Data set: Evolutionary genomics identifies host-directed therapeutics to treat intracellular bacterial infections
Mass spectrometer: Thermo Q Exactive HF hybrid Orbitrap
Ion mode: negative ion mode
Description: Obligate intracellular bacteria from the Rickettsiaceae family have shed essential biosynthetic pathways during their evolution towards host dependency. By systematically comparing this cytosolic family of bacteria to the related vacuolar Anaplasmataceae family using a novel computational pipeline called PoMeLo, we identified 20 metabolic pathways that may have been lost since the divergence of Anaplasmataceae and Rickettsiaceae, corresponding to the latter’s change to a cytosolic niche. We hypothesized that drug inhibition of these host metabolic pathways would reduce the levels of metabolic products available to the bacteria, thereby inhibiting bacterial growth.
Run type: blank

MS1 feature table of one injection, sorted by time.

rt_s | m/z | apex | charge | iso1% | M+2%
398 | 126.8809 | 4.6e5 | - | - | -
398 | 315.8333 | 3.3e5 | - | - | -
398 | 143.8650 | 2.4e5 | - | - | -
398 | 317.8302 | 2.1e5 | 1 | 15 | -
398 | 160.8482 | 9.8e4 | - | - | -
398 | 366.7836 | 9.7e4 | - | - | -
398 | 238.8582 | 8.3e4 | - | - | -
398 | 186.8654 | 7.8e4 | - | - | -
398 | 159.8786 | 5.6e4 | - | - | -
398 | 357.8804 | 5.5e4 | - | - | -
398 | 178.9041 | 5.0e4 | - | - | -
398 | 174.8647 | 1.1e5 | - | - | -
398 | 168.8753 | 6.4e4 | - | - | -
399 | 90.9996 | 8.4e4 | - | - | -
399 | 316.8010 | 6.0e4 | - | - | -
399 | 115.0399 | 9.5e4 | - | - | -
399 | 306.7724 | 8.7e4 | - | - | -
399 | 222.8422 | 7.5e4 | - | - | -
399 | 308.7694 | 6.9e4 | - | - | -
399 | 298.7407 | 5.3e4 | - | - | -
400 | 441.6810 | 1.7e5 | - | - | -
400 | 160.8494 | 1.5e5 | - | - | -
400 | 467.7153 | 1.2e5 | - | - | -
400 | 469.7127 | 1.2e5 | - | - | -
400 | 119.9468 | 1.0e5 | - | - | -
400 | 439.6839 | 9.9e4 | - | - | -
400 | 346.6704 | 8.1e4 | - | - | -
400 | 290.7089 | 7.6e4 | - | - | -
400 | 348.6676 | 8.7e4 | - | - | -
400 | 218.8005 | 8.5e4 | - | - | -
400 | 164.8328 | 6.8e4 | - | - | -
400 | 161.0455 | 6.5e4 | - | - | -
400 | 224.8393 | 5.3e4 | - | - | -
400 | 195.7581 | 2.7e5 | - | - | -
400 | 150.8865 | 1.6e5 | - | - | -
400 | 220.7976 | 7.2e4 | - | - | -
401 | 197.7548 | 4.2e5 | - | - | -
401 | 199.7512 | 2.1e5 | - | - | -
401 | 123.9019 | 1.5e5 | - | - | -
401 | 164.7984 | 1.3e5 | - | - | -
401 | 125.8999 | 6.4e4 | - | - | -
401 | 154.9281 | 2.3e5 | - | - | -
401 | 195.8000 | 2.0e5 | - | - | -
401 | 108.9018 | 1.7e5 | - | - | -
401 | 110.8989 | 1.5e5 | - | - | -
401 | 288.7120 | 9.7e4 | - | - | -
401 | 164.7955 | 9.1e4 | - | - | -
402 | 221.9028 | 2.9e5 | - | - | -
402 | 134.9434 | 1.4e5 | - | - | -
402 | 164.8745 | 1.3e5 | - | - | -
402 | 211.8740 | 1.2e5 | - | - | -
402 | 154.8806 | 8.3e4 | - | - | -
402 | 184.8762 | 5.4e4 | - | - | -
402 | 130.9960 | 5.0e4 | - | - | -
402 | 253.8267 | 6.0e5 | - | - | -
402 | 96.9221 | 2.4e5 | - | - | -
402 | 159.8451 | 2.1e5 | - | - | -
402 | 64.4552 | 1.1e5 | - | - | -
402 | 220.8531 | 9.7e4 | - | - | -
402 | 78.9590 | 8.4e4 | - | - | -
402 | 191.0195 | 8.0e4 | - | - | -
402 | 117.0556 | 6.3e4 | - | - | -
402 | 193.9079 | 5.9e4 | - | - | -
402 | 258.8188 | 7.2e5 | - | - | -
402 | 256.8219 | 7.2e5 | - | - | -
402 | 132.9462 | 2.7e5 | - | - | -
402 | 72.9431 | 2.4e5 | - | - | -
402 | 260.8159 | 2.3e5 | - | - | -
402 | 165.8364 | 1.9e5 | - | - | -
402 | 116.0038 | 1.8e5 | - | - | -
402 | 82.9719 | 1.3e5 | - | - | -
402 | 177.8447 | 8.0e4 | - | - | -
402 | 128.9990 | 7.9e4 | - | - | -
402 | 64.4562 | 7.5e4 | - | - | -
402 | 130.0509 | 6.6e4 | - | - | -
402 | 175.0012 | 5.5e4 | - | - | -
402 | 199.0354 | 5.3e4 | - | - | -
403 | 70.9460 | 3.4e5 | - | - | -
403 | 91.0197 | 3.0e5 | - | - | -
403 | 80.9748 | 2.8e5 | - | - | -
403 | 152.8835 | 2.2e5 | - | - | -
403 | 163.8468 | 2.1e5 | - | - | -
403 | 118.0009 | 1.4e5 | - | - | -
403 | 283.8168 | 1.2e5 | - | - | -
403 | 63.9560 | 1.2e5 | - | - | -
403 | 156.9251 | 1.0e5 | - | - | -
403 | 213.8719 | 7.0e4 | - | - | -
403 | 103.0400 | 5.8e4 | - | - | -
403 | 285.0000 | 5.0e4 | - | - | -
403 | 179.8403 | 6.1e5 | - | - | -
403 | 203.7989 | 3.6e5 | - | - | -
403 | 161.8498 | 2.1e5 | - | - | -
403 | 183.8344 | 2.0e5 | - | - | -
403 | 168.8321 | 1.6e5 | - | - | -
403 | 223.8999 | 1.1e5 | - | - | -
403 | 201.8548 | 5.8e4 | - | - | -
404 | 181.8374 | 6.4e5 | - | - | -
404 | 90.9882 | 2.6e5 | - | - | -
404 | 211.8308 | 1.4e5 | - | - | -
404 | 166.8365 | 1.1e5 | - | - | -
404 | 208.8369 | 5.5e4 | - | - | -
404 | 203.8442 | 2.4e5 | - | - | -
404 | 157.8627 | 2.2e5 | - | - | -
404 | 127.8700 | 1.8e5 | - | - | -
404 | 151.8739 | 6.5e4 | - | - | -
405 | 125.8729 | 2.9e5 | - | - | -
405 | 91.0202 | 2.0e5 | - | - | -
405 | 160.8809 | 1.3e5 | - | - | -
405 | 173.8425 | 1.1e5 | - | - | -
405 | 159.8600 | 8.9e4 | - | - | -
405 | 165.8436 | 8.4e4 | - | - | -
405 | 206.8399 | 8.1e4 | - | - | -
405 | 285.8140 | 8.0e4 | - | - | -
405 | 411.6525 | 7.9e4 | - | - | -
405 | 122.8941 | 7.4e4 | - | - | -
405 | 441.6812 | 6.2e5 | - | - | -
405 | 439.6840 | 5.8e5 | - | - | -
405 | 443.6781 | 3.5e5 | - | - | -
405 | 469.7127 | 3.3e5 | - | - | -
405 | 467.7154 | 3.2e5 | - | - | -
405 | 176.8364 | 3.0e5 | - | - | -
405 | 437.6872 | 2.3e5 | - | - | -
405 | 445.6750 | 1.9e5 | - | - | -
405 | 471.7094 | 1.8e5 | - | - | -
405 | 154.8686 | 1.4e5 | - | - | -
405 | 175.8395 | 1.3e5 | - | - | -
405 | 465.7186 | 1.2e5 | - | - | -
405 | 413.6501 | 1.1e5 | - | - | -
405 | 473.7064 | 9.5e4 | - | - | -
405 | 215.8684 | 5.7e5 | - | - | -
405 | 217.8655 | 3.7e5 | - | - | -
405 | 184.8682 | 3.4e5 | - | - | -
405 | 308.7692 | 5.3e4 | - | - | -
405 | 189.8693 | 5.1e4 | - | - | -
406 | 182.8711 | 4.9e5 | - | - | -
406 | 117.9285 | 3.9e5 | - | - | -
406 | 138.8814 | 1.1e5 | - | - | -
406 | 140.8784 | 7.1e4 | - | - | -
406 | 155.8655 | 7.3e5 | 1 | 5 | -
406 | 221.8423 | 5.8e5 | - | - | -
406 | 261.8130 | 5.2e5 | - | - | -
406 | 170.8707 | 4.1e5 | - | - | -
406 | 301.8629 | 3.0e5 | - | - | -
406 | 172.8677 | 2.8e5 | - | - | -
406 | 173.8286 | 1.6e5 | - | - | -
406 | 223.8393 | 1.2e5 | - | - | -
406 | 239.8517 | 8.5e4 | - | - | -
406 | 63.9570 | 7.5e4 | - | - | -
406 | 241.8486 | 7.0e4 | - | - | -
406 | 295.8737 | 6.8e4 | - | - | -
406 | 259.8967 | 5.3e4 | - | - | -
406 | 183.8712 | 5.0e4 | - | - | -
407 | 261.8923 | 5.7e5 | - | - | -
407 | 267.8478 | 5.4e5 | - | - | -
407 | 171.8314 | 4.9e5 | - | - | -
407 | 180.8995 | 4.0e5 | - | - | -
407 | 165.8943 | 3.0e5 | - | - | -
407 | 232.8535 | 2.3e5 | - | - | -
407 | 126.8808 | 1.9e5 | - | - | -
407 | 316.8327 | 1.9e5 | - | - | -
407 | 234.8507 | 1.8e5 | - | - | -
407 | 136.9097 | 1.7e5 | - | - | -
407 | 192.9000 | 1.7e5 | - | - | -
407 | 128.8780 | 1.3e5 | - | - | -
407 | 269.8447 | 1.1e5 | - | - | -
407 | 255.7449 | 9.7e4 | - | - | -
407 | 196.8769 | 9.4e4 | - | - | -
407 | 257.7406 | 9.4e4 | - | - | -
407 | 376.8120 | 8.7e4 | - | - | -
407 | 196.8946 | 8.2e4 | - | - | -
407 | 229.8741 | 7.4e4 | - | - | -
407 | 220.8453 | 7.2e4 | - | - | -
407 | 92.9199 | 6.6e4 | - | - | -
407 | 222.8501 | 6.5e4 | - | - | -
407 | 277.8764 | 6.2e4 | - | - | -
407 | 184.8763 | 5.6e4 | - | - | -
407 | 265.8508 | 7.4e5 | - | - | -
407 | 263.8893 | 4.2e5 | - | - | -
407 | 357.8803 | 2.1e5 | - | - | -
407 | 359.8773 | 1.8e5 | - | - | -
407 | 182.8964 | 1.4e5 | - | - | -
407 | 174.8869 | 1.2e5 | - | - | -
407 | 275.8796 | 1.0e5 | - | - | -
407 | 137.8980 | 9.9e4 | - | - | -
407 | 91.0001 | 9.8e4 | - | - | -
407 | 255.8947 | 9.4e4 | - | - | -
407 | 164.8973 | 9.4e4 | - | - | -
407 | 241.7933 | 9.3e4 | - | - | -
407 | 277.7700 | 8.9e4 | - | - | -
407 | 279.7669 | 8.5e4 | - | - | -
407 | 258.9158 | 8.2e4 | - | - | -
407 | 313.8379 | 7.9e4 | - | - | -
407 | 362.7792 | 6.1e4 | - | - | -
407 | 194.8973 | 6.0e4 | - | - | -
407 | 118.8996 | 5.9e4 | - | - | -
407 | 240.9107 | 5.8e4 | - | - | -
407 | 248.8871 | 5.3e4 | - | - | -
407 | 138.0196 | 5.3e4 | - | - | -
407 | 361.8742 | 5.1e4 | - | - | -
407 | 239.9030 | 4.9e4 | - | - | -
408 | 163.8973 | 7.0e5 | - | - | -
408 | 90.9872 | 2.4e5 | - | - | -
408 | 325.8621 | 2.0e5 | - | - | -
408 | 179.8921 | 8.5e4 | - | - | -
408 | 121.9045 | 8.2e4 | - | - | -
408 | 178.9032 | 6.2e4 | - | - | -
408 | 319.7707 | 5.4e4 | - | - | -
408 | 256.8462 | 5.4e4 | - | - | -
408 | 323.9004 | 5.3e4 | - | - | -
408 | 119.9074 | 2.4e5 | - | - | -
408 | 386.8411 | 8.0e4 | - | - | -
408 | 211.8852 | 6.3e4 | - | - | -
408 | 235.8276 | 5.3e4 | - | - | -
408 | 294.8308 | 1.4e5 | 1 | 31 | -
408 | 116.9047 | 1.1e5 | - | - | -
408 | 321.9035 | 1.1e5 | - | - | -
408 | 217.8540 | 1.1e5 | - | - | -
408 | 327.8591 | 9.7e4 | - | - | -
408 | 225.8973 | 8.1e4 | - | - | -
408 | 335.8910 | 7.9e4 | - | - | -
408 | 234.8197 | 7.8e4 | - | - | -
408 | 285.9085 | 7.1e4 | - | - | -
408 | 279.8565 | 6.0e4 | - | - | -
408 | 422.0314 | 4.9e4 | - | - | -
409 | 177.9030 | 3.3e5 | - | - | -
409 | 189.9210 | 2.5e5 | - | - | -
409 | 199.8509 | 1.6e5 | - | - | -
409 | 116.9509 | 1.5e5 | - | - | -
409 | 97.9313 | 1.5e5 | - | - | -
409 | 344.0153 | 1.4e5 | 1 | 22 | 37
409 | 255.9266 | 1.0e5 | - | - | -
409 | 216.8766 | 7.7e4 | - | - | -
409 | 135.9023 | 7.5e4 | - | - | -
409 | 509.1294 | 5.8e4 | - | - | -
409 | 170.8331 | 5.8e4 | - | - | -
409 | 244.8486 | 5.5e4 | - | - | -
409 | 134.9220 | 5.5e4 | - | - | -
409 | 354.0442 | 3.9e5 | 1 | 17 | 25
409 | 215.8767 | 3.8e5 | - | - | -
409 | 276.1013 | 2.1e5 | 1 | 16 | -
409 | 214.8797 | 1.8e5 | - | - | -
409 | 200.8588 | 1.5e5 | - | - | -
409 | 266.0725 | 1.1e5 | - | - | -
409 | 417.2354 | 1.0e5 | - | - | -
409 | 207.1077 | 9.7e4 | - | - | -
409 | 202.9288 | 8.9e4 | - | - | -
409 | 517.1601 | 8.4e4 | - | - | -
409 | 507.1315 | 6.8e4 | - | - | -
409 | 333.9867 | 6.6e4 | - | - | -
409 | 353.0376 | 5.7e4 | - | - | -
409 | 214.8592 | 5.5e4 | - | - | -
409 | 285.0002 | 5.4e4 | - | - | -
409 | 308.0391 | 5.3e4 | - | - | -
409 | 335.9121 | 5.0e4 | - | - | -
410 | 216.8536 | 5.4e5 | - | - | -
410 | 232.9312 | 2.6e5 | - | - | -
410 | 102.9319 | 2.5e5 | - | - | -
410 | 273.8910 | 1.9e5 | - | - | -
410 | 174.9260 | 1.9e5 | - | - | -
410 | 327.0131 | 6.7e4 | - | - | -
410 | 186.9339 | 5.4e4 | - | - | -
410 | 439.2170 | 5.1e4 | - | - | -
410 | 118.9267 | 2.2e5 | - | - | -
410 | 223.9085 | 1.8e5 | - | - | -
410 | 161.9135 | 6.3e4 | - | - | -
410 | 196.9024 | 5.0e4 | - | - | -
410 | 94.9806 | 5.0e4 | - | - | -
410 | 187.9417 | 3.6e5 | - | - | -
410 | 129.9362 | 3.2e5 | - | - | -
410 | 90.9882 | 2.4e5 | - | - | -
410 | 160.9354 | 1.7e5 | - | - | -
410 | 229.9370 | 1.6e5 | - | - | -
410 | 481.1679 | 8.8e4 | - | - | -
410 | 238.9783 | 8.6e4 | - | - | -
410 | 233.9299 | 8.0e4 | - | - | -
410 | 130.9924 | 7.5e4 | - | - | -
410 | 252.9941 | 6.4e4 | - | - | -
410 | 168.8361 | 5.0e4 | - | - | -
411 | 135.8946 | 3.4e5 | - | - | -
411 | 102.9319 | 3.2e5 | - | - | -
411 | 292.0754 | 2.4e5 | 1 | 14 | -
411 | 255.0443 | 1.7e5 | - | - | -
411 | 195.9057 | 1.7e5 | - | - | -
411 | 291.0212 | 1.4e5 | - | - | -
411 | 282.0465 | 1.1e5 | - | - | -
411 | 236.9527 | 9.6e4 | - | - | -
411 | 119.9242 | 7.3e4 | - | - | -
411 | 445.1761 | 5.9e4 | - | - | -
411 | 192.9112 | 5.1e4 | - | - | -
411 | 113.9261 | 7.4e5 | - | - | -
411 | 142.9288 | 5.7e5 | - | - | -
411 | 117.9190 | 3.9e5 | - | - | -
411 | 114.9340 | 3.8e5 | - | - | -
411 | 318.0521 | 3.1e5 | 1 | 13 | 28
411 | 146.9216 | 2.8e5 | - | - | -
411 | 101.9413 | 1.9e5 | - | - | -
411 | 308.0235 | 1.1e5 | - | - | -
411 | 184.0072 | 9.6e4 | - | - | -
411 | 171.9316 | 7.1e4 | - | - | -
411 | 257.9240 | 5.0e4 | - | - | -
412 | 98.9391 | 6.4e5 | - | - | -
412 | 172.1218 | 4.6e5 | 1 | 11 | -
412 | 137.8917 | 1.1e5 | - | - | -
412 | 272.0471 | 9.0e4 | - | - | -
412 | 256.0832 | 8.4e4 | - | - | -
412 | 190.8610 | 1.3e5 | - | - | -
412 | 402.0134 | 7.8e4 | - | - | -
412 | 91.0198 | 2.5e5 | - | - | -
412 | 130.9289 | 6.5e4 | - | - | -
412 | 424.0064 | 5.4e4 | - | - | -
414 | 133.0666 | 5.4e4 | - | - | -
414 | 212.9208 | 2.1e5 | - | - | -
414 | 91.0062 | 1.6e5 | - | - | -
414 | 280.9082 | 7.4e4 | - | - | -
414 | 196.9469 | 5.0e4 | - | - | -
415 | 380.8437 | 3.4e5 | 1 | 7 | 31
415 | 454.7762 | 7.0e4 | - | - | -
415 | 296.8821 | 5.7e5 | - | - | -
415 | 200.8898 | 2.7e5 | - | - | -
415 | 286.8535 | 1.6e5 | - | - | -
415 | 464.8051 | 1.6e5 | - | - | -
415 | 442.8126 | 1.3e5 | - | - | -
415 | 298.8801 | 1.2e5 | - | - | -
415 | 370.8147 | 1.1e5 | - | - | -
415 | 444.8123 | 8.6e4 | - | - | -
415 | 288.8509 | 7.7e4 | - | - | -
415 | 548.7666 | 7.5e4 | - | - | -
415 | 364.8697 | 6.5e4 | - | - | -
415 | 372.8122 | 6.2e4 | - | - | -
415 | 180.9309 | 6.0e4 | - | - | -
415 | 490.7299 | 5.7e4 | - | - | -
415 | 406.7688 | 5.2e4 | - | - | -
415 | 145.9496 | 1.1e5 | - | - | -
415 | 368.8125 | 1.0e5 | - | - | -
415 | 526.7738 | 5.7e4 | - | - | -
415 | 118.9306 | 3.3e5 | - | - | -
415 | 358.8512 | 2.0e5 | - | - | -
415 | 120.9276 | 1.1e5 | - | - | -
415 | 360.8512 | 9.7e4 | - | - | -
417 | 108.9018 | 1.3e5 | - | - | -
417 | 348.8217 | 6.6e4 | - | - | -
417 | 328.8100 | 2.9e5 | 1 | 25 | 13
417 | 272.8202 | 1.6e5 | 1 | 23 | -
417 | 150.8894 | 1.1e5 | - | - | -
417 | 123.9019 | 8.3e4 | - | - | -
417 | 300.8151 | 6.0e4 | 1 | 29 | -
418 | 135.8946 | 5.3e5 | - | - | -
418 | 137.8917 | 1.7e5 | - | - | -
418 | 274.8901 | 1.1e5 | - | - | -
418 | 276.8899 | 7.6e4 | - | - | -
418 | 138.8898 | 6.6e4 | - | - | -
418 | 110.8989 | 6.2e4 | - | - | -
418 | 116.9335 | 5.7e4 | - | - | -
418 | 121.9045 | 5.7e4 | - | - | -
418 | 144.9162 | 5.3e4 | - | - | -
418 | 212.9108 | 5.2e4 | - | - | -
418 | 83.9306 | 5.0e4 | - | - | -
418 | 217.8801 | 5.0e4 | - | - | -
418 | 144.8920 | 1.5e5 | - | - | -
418 | 133.9235 | 1.3e5 | - | - | -
418 | 169.8634 | 6.8e4 | - | - | -
418 | 164.8974 | 6.3e4 | - | - | -
419 | 144.9566 | 1.5e5 | - | - | -
419 | 179.8922 | 1.0e5 | - | - | -
419 | 215.8684 | 7.6e4 | - | - | -
419 | 343.8857 | 5.9e4 | - | - | -
419 | 163.8973 | 4.4e5 | - | - | -
419 | 119.9074 | 1.7e5 | - | - | -
419 | 144.8903 | 1.3e5 | - | - | -
419 | 144.9304 | 5.9e4 | - | - | -
419 | 171.8604 | 5.1e4 | - | - | -
420 | 200.8587 | 3.0e5 | - | - | -
420 | 297.8690 | 2.5e5 | - | - | -
420 | 299.8660 | 2.1e5 | - | - | -
420 | 115.9429 | 2.0e5 | 1 | 14 | -
420 | 144.9547 | 1.3e5 | - | - | -
420 | 194.9241 | 1.2e5 | - | - | -
420 | 335.9117 | 1.1e5 | 1 | 24 | -
420 | 205.8396 | 8.9e4 | - | - | -
420 | 162.8424 | 8.1e4 | - | - | -
420 | 220.9877 | 7.8e4 | - | - | -
420 | 164.8395 | 7.5e4 | - | - | -
420 | 207.9310 | 6.3e4 | - | - | -
420 | 208.8248 | 6.1e4 | - | - | -
420 | 159.9390 | 6.0e4 | - | - | -
420 | 312.8359 | 5.4e4 | - | - | -
420 | 199.8049 | 4.2e5 | - | - | -
420 | 267.8479 | 2.6e5 | - | - | -
420 | 234.8197 | 2.1e5 | - | - | -
420 | 165.8943 | 1.8e5 | - | - | -
420 | 157.8626 | 9.3e4 | - | - | -
420 | 136.8943 | 5.8e4 | - | - | -
421 | 195.8107 | 6.8e5 | - | - | -
421 | 155.8655 | 5.0e5 | - | - | -
421 | 219.8452 | 3.0e5 | - | - | -
421 | 261.8923 | 2.0e5 | - | - | -
421 | 199.8508 | 1.8e5 | - | - | -
421 | 256.8218 | 1.8e5 | - | - | -
421 | 160.9354 | 1.8e5 | - | - | -
421 | 263.8894 | 1.2e5 | - | - | -
